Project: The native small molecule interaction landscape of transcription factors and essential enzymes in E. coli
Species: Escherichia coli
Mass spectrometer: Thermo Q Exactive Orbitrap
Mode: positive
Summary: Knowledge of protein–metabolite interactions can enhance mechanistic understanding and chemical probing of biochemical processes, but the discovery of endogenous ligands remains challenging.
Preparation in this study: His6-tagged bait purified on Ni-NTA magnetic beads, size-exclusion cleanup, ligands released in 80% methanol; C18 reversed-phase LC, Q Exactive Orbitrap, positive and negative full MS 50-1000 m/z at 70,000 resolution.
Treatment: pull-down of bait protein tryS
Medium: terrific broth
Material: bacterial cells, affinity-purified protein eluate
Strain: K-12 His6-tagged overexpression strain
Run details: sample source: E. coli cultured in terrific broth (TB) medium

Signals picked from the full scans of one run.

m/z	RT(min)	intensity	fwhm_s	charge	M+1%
322.185	0.26	2.1e5	50	-	-
118.156	0.33	1.3e5	13	-	-
265.133	0.65	1.3e5	9	-	-
257.219	0.71	3.1e5	22	-	-
353.207	0.84	8.9e4	36	-	-
128.953	0.86	1.3e7	5	1	1
286.060	0.86	5.8e5	5	-	-
246.068	0.86	3.5e5	4	-	-
301.224	0.90	1.0e6	7	-	-
239.224	0.92	1.5e9	7	1	13
297.183	0.92	6.6e7	5	1	13
279.263	0.92	1.1e7	8	1	15
240.222	0.92	9.6e6	8	-	-
277.201	0.92	8.8e6	5	1	13
160.086	0.92	7.9e6	6	1	10
301.177	0.92	7.7e6	5	-	-
242.218	0.92	3.4e6	6	1	13
850.072	0.92	3.9e5	5	-	-
211.193	0.92	2.7e5	5	-	-
219.242	0.94	1.9e7	7	1	16
255.219	0.94	6.2e6	7	1	15
263.109	0.94	5.8e5	7	-	-
1336.347	0.94	3.3e5	8	-	-
284.862	0.96	3.6e6	5	-	-
244.870	0.96	2.3e6	4	-	-
286.859	0.96	2.3e6	4	-	-
245.099	0.96	1.8e6	8	-	-
246.867	0.96	1.5e6	7	-	-
304.026	0.96	1.5e6	7	-	-
119.120	0.96	1.1e6	22	-	-
319.135	0.96	1.0e6	8	-	-
257.098	0.96	9.5e5	8	-	-
198.063	0.96	7.1e5	7	-	-
279.080	0.96	6.2e5	6	-	-
189.073	0.96	5.4e5	11	-	-
141.102	0.96	3.7e5	11	-	-
142.948	0.96	3.5e5	7	-	-
277.125	0.96	3.4e5	7	-	-
178.143	0.96	2.2e5	7	-	-
118.123	0.98	3.3e8	43	1	6
292.875	0.98	1.6e7	6	1	3
226.904	0.98	7.4e6	6	-	-
334.865	0.98	2.9e6	5	-	-
186.911	0.98	2.9e6	6	-	-
228.901	0.98	2.4e6	6	-	-
270.893	0.98	1.7e6	5	-	-
200.125	0.98	1.7e6	8	-	-
164.930	0.98	1.6e6	6	-	-
354.876	0.98	1.3e6	5	-	-
203.088	0.98	9.8e5	8	-	-
120.940	0.98	9.1e5	6	-	-
409.991	0.98	8.9e5	4	-	-
188.909	0.98	8.5e5	5	-	-
416.877	0.98	6.2e5	5	-	-
515.955	0.98	6.0e5	5	-	-
360.863	0.98	4.7e5	5	-	-
272.891	0.98	4.5e5	5	-	-
356.873	0.98	4.2e5	5	-	-
225.070	0.98	3.5e5	6	-	-
332.868	1.00	1.1e7	5	-	-
398.840	1.00	7.3e6	5	-	-
124.109	1.00	5.0e6	32	-	-
438.832	1.00	3.7e6	6	-	-
504.804	1.00	2.9e6	6	-	-
376.858	1.00	2.6e6	5	-	-
400.836	1.00	2.5e6	5	-	-
460.840	1.00	2.0e6	5	-	-
482.822	1.00	1.7e6	6	-	-
438.857	1.00	1.5e6	5	-	-
522.840	1.00	1.4e6	6	-	-
544.796	1.00	1.4e6	7	-	-
171.062	1.00	1.3e6	9	-	-
610.768	1.00	1.3e6	5	-	-
440.829	1.00	1.3e6	6	-	-
544.822	1.00	1.3e6	5	-	-
606.822	1.00	1.3e6	5	-	-
500.858	1.00	1.1e6	5	-	-
566.804	1.00	9.9e5	6	-	-
628.804	1.00	9.8e5	6	-	-
378.855	1.00	9.7e5	5	-	-
226.951	1.00	9.4e5	7	-	-
650.786	1.00	9.1e5	5	-	-
690.802	1.00	8.3e5	7	-	-
266.896	1.00	8.2e5	6	-	-
588.786	1.00	7.7e5	4	-	-
584.838	1.00	7.2e5	7	-	-
672.768	1.00	7.1e5	5	-	-
291.140	1.00	7.1e5	8	-	-
301.125	1.00	6.8e5	8	-	-
372.860	1.00	6.5e5	6	-	-
546.794	1.00	5.9e5	4	-	-
712.783	1.00	5.9e5	4	-	-
440.854	1.00	5.8e5	5	-	-
928.658	1.00	5.5e5	5	-	-
942.749	1.00	5.3e5	6	-	-
668.822	1.00	4.7e5	7	-	-
840.732	1.00	4.5e5	9	-	-
233.944	1.00	4.5e5	7	-	-
880.750	1.00	4.3e5	5	-	-
390.873	1.00	4.3e5	6	-	-
964.732	1.00	4.2e5	8	-	-
159.062	1.00	4.1e5	11	-	-
1026.734	1.00	4.0e5	9	-	-
524.838	1.00	3.9e5	5	-	-
324.902	1.00	3.8e5	5	-	-
692.802	1.00	3.5e5	8	-	-
333.151	1.00	3.2e5	8	-	-
776.785	1.00	3.1e5	6	-	-
430.913	1.00	3.0e5	5	-	-
800.714	1.00	2.7e5	5	-	-
420.019	1.00	2.5e5	19	-	-
1112.712	1.00	2.4e5	9	-	-
184.057	1.00	2.4e5	10	-	-
151.034	1.00	2.3e5	9	-	-
140.104	1.02	1.6e7	15	-	-
332.915	1.02	4.2e6	7	-	-
286.060	1.02	3.4e6	43	-	-
266.943	1.02	2.7e6	7	-	-
236.933	1.02	2.5e6	9	-	-
372.907	1.02	2.3e6	7	-	-
173.078	1.02	1.9e6	9	-	-
217.104	1.02	1.5e6	11	-	-
416.897	1.02	1.5e6	7	-	-
478.872	1.02	1.2e6	7	-	-
310.933	1.02	1.1e6	8	-	-
339.908	1.02	1.1e6	8	-	-
500.879	1.02	9.5e5	7	-	-
247.114	1.02	9.1e5	11	-	-
478.897	1.02	7.7e5	6	-	-
562.880	1.02	6.9e5	6	-	-
457.996	1.02	6.8e5	21	-	-
394.915	1.02	6.7e5	6	-	-
540.898	1.02	6.3e5	7	-	-
1110.716	1.02	5.1e5	6	-	-
311.067	1.02	5.1e5	9	-	-
694.750	1.02	5.1e5	7	-	-
299.916	1.02	5.0e5	9	-	-
248.930	1.02	5.0e5	13	-	-
598.815	1.02	4.5e5	8	-	-
448.886	1.02	4.2e5	10	-	-
519.997	1.02	4.0e5	26	-	-
906.678	1.02	4.0e5	7	-	-
160.979	1.02	3.9e5	6	-	-
193.044	1.02	3.7e5	11	-	-
778.731	1.02	3.6e5	8	-	-
884.696	1.02	3.5e5	8	-	-
205.103	1.02	3.4e5	8	-	-
379.901	1.02	3.4e5	8	-	-
690.827	1.02	2.9e5	5	-	-
276.925	1.02	2.7e5	5	-	-
1132.696	1.02	2.5e5	9	-	-
354.048	1.02	2.5e5	10	-	-
1278.682	1.02	2.5e5	12	-	-
525.984	1.02	1.9e5	17	-	-
438.879	1.04	2.3e6	7	-	-
436.014	1.04	1.4e6	33	-	-
352.032	1.04	1.1e6	35	-	-
316.920	1.04	1.0e6	9	-	-
544.842	1.04	9.6e5	7	-	-
386.886	1.04	9.1e5	10	-	-
620.796	1.04	8.1e5	10	-	-
584.861	1.04	7.4e5	7	-	-
522.861	1.04	7.3e5	6	-	-
405.880	1.04	6.1e5	9	-	-
650.808	1.04	5.5e5	6	-	-
215.089	1.04	5.3e5	9	-	-
129.052	1.04	5.2e5	9	-	-
375.162	1.04	4.8e5	9	-	-
606.843	1.04	4.6e5	6	-	-
195.060	1.04	4.5e5	8	-	-
382.889	1.04	4.0e5	7	-	-
730.843	1.04	4.0e5	7	-	-
581.997	1.04	3.7e5	31	-	-
616.851	1.04	3.6e5	9	-	-
307.114	1.04	3.4e5	7	-	-
668.844	1.04	3.3e5	6	-	-
227.088	1.04	3.2e5	8	-	-
289.125	1.04	3.1e5	8	-	-
528.848	1.04	3.1e5	8	-	-
628.826	1.04	3.0e5	6	-	-
784.814	1.04	2.7e5	10	-	-
568.841	1.04	2.6e5	7	-	-
917.925	1.04	2.3e5	10	-	-
731.923	1.04	2.3e5	14	-	-
142.966	1.04	2.2e5	15	-	-
726.760	1.04	2.2e5	12	-	-
815.906	1.04	2.0e5	13	-	-
280.923	1.04	2.0e5	9	-	-
208.938	1.06	1.0e7	15	-	-
408.868	1.06	3.0e6	12	1	7
261.130	1.06	1.1e6	9	-	-
432.017	1.06	1.0e6	32	-	-
526.830	1.06	1.0e6	13	-	-
870.699	1.06	8.7e5	12	-	-
303.141	1.06	8.3e5	8	-	-
356.912	1.06	7.9e5	9	-	-
305.156	1.06	6.9e5	7	-	-
541.978	1.06	6.8e5	25	-	-
259.115	1.06	6.7e5	9	-	-
646.862	1.06	5.0e5	6	-	-
576.833	1.06	4.8e5	8	-	-
414.032	1.06	4.8e5	37	-	-
349.182	1.06	4.8e5	7	-	-
462.876	1.06	4.1e5	8	-	-
181.023	1.06	3.7e5	5	-	-
625.961	1.06	3.6e5	19	-	-
660.814	1.06	3.3e5	8	-	-
994.700	1.06	3.2e5	9	-	-
511.844	1.06	3.1e5	8	-	-
345.151	1.06	3.0e5	5	-	-
347.167	1.06	2.9e5	6	-	-
678.814	1.06	2.9e5	9	-	-
709.942	1.06	2.7e5	19	-	-
744.796	1.06	2.6e5	9	-	-
314.055	1.06	2.1e5	7	-	-
314.902	1.08	7.8e6	15	1	4
526.882	1.08	5.4e6	15	1	8
302.904	1.08	4.4e6	13	1	4
342.897	1.08	2.7e6	12	-	-
764.736	1.08	2.6e6	12	1	12
694.846	1.08	2.2e6	15	1	13
778.828	1.08	1.3e6	10	-	-
141.107	1.08	1.2e6	12	-	-
554.825	1.08	8.9e5	10	-	-
422.884	1.08	7.3e5	9	-	-
498.014	1.08	6.0e5	31	-	-
250.948	1.08	5.9e5	9	-	-
1078.683	1.08	5.5e5	8	-	-
445.872	1.08	5.2e5	9	-	-
470.869	1.08	4.6e5	13	-	-
492.850	1.08	4.6e5	13	-	-
554.851	1.08	4.5e5	9	-	-
193.952	1.08	4.4e5	9	-	-
1206.629	1.08	3.9e5	9	-	-
638.833	1.08	3.9e5	12	-	-
1250.594	1.08	3.5e5	7	-	-
665.979	1.08	3.5e5	22	-	-
1308.646	1.08	3.3e5	9	-	-
1162.663	1.08	3.3e5	8	-	-
771.942	1.08	2.2e5	22	-	-
138.089	1.08	2.2e5	9	-	-
844.723	1.08	2.2e5	10	-	-
510.887	1.08	2.0e5	9	-	-
1169.870	1.08	1.8e5	13	-	-
1160.724	1.08	1.7e5	9	-	-
890.780	1.08	1.7e5	7	-	-
1391.290	1.08	1.7e5	12	-	-
235.237	1.10	3.3e8	16	1	13
128.953	1.10	2.4e8	21	1	1
274.909	1.10	1.0e8	16	1	3
234.917	1.10	9.6e7	17	1	3
340.881	1.10	5.5e7	15	1	3
168.945	1.10	4.0e7	21	1	1
380.873	1.10	3.4e7	14	1	4
446.845	1.10	2.4e7	13	1	6
318.899	1.10	1.9e7	16	1	4
402.881	1.10	1.5e7	15	1	6
486.838	1.10	1.5e7	13	1	5
424.863	1.10	1.4e7	13	1	5
552.809	1.10	1.3e7	13	1	7
486.864	1.10	9.5e6	13	1	7
296.917	1.10	8.3e6	16	1	4
508.846	1.10	7.5e6	13	1	6
570.846	1.10	7.5e6	13	1	8
530.827	1.10	6.5e6	13	1	6
464.882	1.10	6.2e6	15	1	7
636.791	1.10	6.1e6	12	1	7
654.828	1.10	5.9e6	12	1	9
592.827	1.10	5.8e6	13	1	8
658.772	1.10	5.6e6	13	1	8
252.927	1.10	5.4e6	16	-	-
632.846	1.10	5.4e6	13	1	8
592.801	1.10	5.3e6	13	1	5
614.809	1.10	4.9e6	13	1	13
698.791	1.10	4.8e6	12	1	9
716.828	1.10	4.4e6	13	1	11
420.866	1.10	4.2e6	13	-	-
354.894	1.10	3.6e6	13	-	-
358.891	1.10	3.0e6	13	-	-
720.773	1.10	3.0e6	13	1	12
800.810	1.10	3.0e6	12	1	12
782.773	1.10	2.9e6	10	1	12
884.792	1.10	2.8e6	12	1	14
236.235	1.10	2.7e6	15	-	-
954.683	1.10	2.7e6	8	1	12
804.757	1.10	2.7e6	10	1	10
738.810	1.10	2.5e6	13	1	12
906.774	1.10	2.5e6	12	1	18
822.791	1.10	2.4e6	12	1	11
1136.739	1.10	2.4e6	10	1	22
698.765	1.10	2.3e6	10	-	-
1052.756	1.10	2.2e6	10	1	21
990.756	1.10	2.0e6	8	-	-
610.864	1.10	2.0e6	14	1	11
826.737	1.10	1.9e6	9	1	13
212.935	1.10	1.9e6	17	-	-
1158.720	1.10	1.9e6	10	-	-
448.862	1.10	1.8e6	13	-	-
1074.738	1.10	1.8e6	9	1	17
1220.721	1.10	1.8e6	9	1	18
760.792	1.10	1.8e6	13	1	14
928.756	1.10	1.7e6	10	-	-
742.755	1.10	1.7e6	12	-	-
1242.704	1.10	1.6e6	8	1	16
932.701	1.10	1.5e6	12	1	11
514.832	1.10	1.4e6	13	-	-
976.663	1.10	1.3e6	9	-	-
1180.702	1.10	1.2e6	9	1	28
950.737	1.10	1.1e6	9	-	-
1012.738	1.10	1.1e6	12	1	15
1304.704	1.10	1.1e6	9	1	22
1326.685	1.10	1.1e6	9	1	20
398.884	1.10	1.0e6	12	-	-
1034.720	1.10	1.0e6	8	-	-
1030.774	1.10	1.0e6	10	-	-
370.043	1.10	9.6e5	34	-	-
844.773	1.10	9.5e5	10	-	-
866.724	1.10	8.7e5	12	-	-
1016.655	1.10	8.7e5	9	-	-
1122.619	1.10	8.5e5	8	-	-
910.722	1.10	8.5e5	10	-	-
1100.665	1.10	8.3e5	10	-	-
120.127	1.10	8.3e5	19	-	-
1202.683	1.10	7.7e5	8	-	-
1228.589	1.10	7.5e5	7	-	-
1082.627	1.10	7.1e5	8	-	-
1140.682	1.10	7.0e5	7	-	-
1114.757	1.10	7.0e5	9	-	-
1286.666	1.10	6.9e5	7	-	-
1410.667	1.10	6.5e5	7	-	-
946.792	1.10	6.3e5	10	-	-
972.719	1.10	6.3e5	7	-	-
1188.592	1.10	6.1e5	9	-	-
1118.702	1.10	5.8e5	10	-	-
1144.629	1.10	5.5e5	9	-	-
1432.647	1.10	5.1e5	9	-	-
1224.665	1.10	5.0e5	7	-	-
1370.648	1.10	4.9e5	7	-	-
1246.648	1.10	4.5e5	9	-	-
822.740	1.10	4.5e5	7	-	-
1038.665	1.10	4.3e5	9	-	-
1294.556	1.10	4.1e5	7	-	-
1334.553	1.10	4.0e5	6	-	-
1392.630	1.10	4.0e5	5	-	-
1330.628	1.10	4.0e5	7	-	-
1060.647	1.10	3.9e5	8	-	-
181.131	1.10	3.6e5	8	-	-
1400.518	1.10	3.3e5	7	-	-
202.933	1.10	3.0e5	7	-	-
1312.592	1.10	2.5e5	9	-	-
868.796	1.10	2.5e5	7	-	-
1166.609	1.10	2.2e5	6	-	-
1352.610	1.10	2.2e5	7	-	-
413.265	1.10	2.2e5	9	-	-
704.779	1.10	2.2e5	8	-	-
437.018	1.10	2.0e5	25	-	-
992.760	1.10	1.6e5	7	-	-
548.864	1.12	5.6e6	15	1	10
676.810	1.12	5.5e6	12	1	8
380.899	1.12	5.3e6	15	-	-
968.774	1.12	2.3e6	10	1	14
136.112	1.12	2.0e6	17	1	12
150.127	1.12	1.9e6	15	-	-
358.917	1.12	1.2e6	17	-	-
1348.666	1.12	1.1e6	7	-	-
1264.685	1.12	1.0e6	8	1	17
1096.720	1.12	1.0e6	10	1	23
442.900	1.12	9.6e5	16	-	-
1056.702	1.12	7.6e5	9	-	-
862.810	1.12	5.7e5	13	-	-
1388.683	1.12	4.9e5	8	-	-
848.718	1.12	4.9e5	8	-	-
1454.629	1.12	4.9e5	6	-	-
888.708	1.12	4.0e5	7	-	-
532.869	1.12	4.0e5	10	-	-
1184.647	1.12	3.7e5	9	-	-
1494.647	1.12	3.7e5	8	-	-
164.143	1.12	3.4e5	9	-	-
889.745	1.12	3.0e5	7	-	-
793.924	1.12	2.8e5	13	-	-
1085.888	1.12	2.1e5	9	-	-
498.992	1.12	1.8e5	12	-	-
186.109	1.14	3.7e6	28	-	-
687.960	1.14	3.3e5	23	-	-
749.960	1.14	3.3e5	16	-	-
643.996	1.14	3.2e5	22	-	-
190.953	1.14	2.9e5	13	-	-
235.142	1.14	2.9e5	15	-	-
1472.664	1.14	1.7e5	10	-	-
780.832	1.14	1.2e5	8	-	-
241.231	1.16	1.3e6	16	-	-
603.952	1.16	7.8e5	22	-	-
125.113	1.16	3.7e5	37	-	-
382.903	1.16	2.1e5	7	-	-
939.906	1.16	1.8e5	12	-	-
120.940	1.16	1.7e5	7	-	-
563.960	1.18	1.0e6	27	1	15
833.942	1.18	2.8e5	13	-	-
647.942	1.18	1.8e5	17	-	-
392.024	1.20	1.4e6	33	1	11
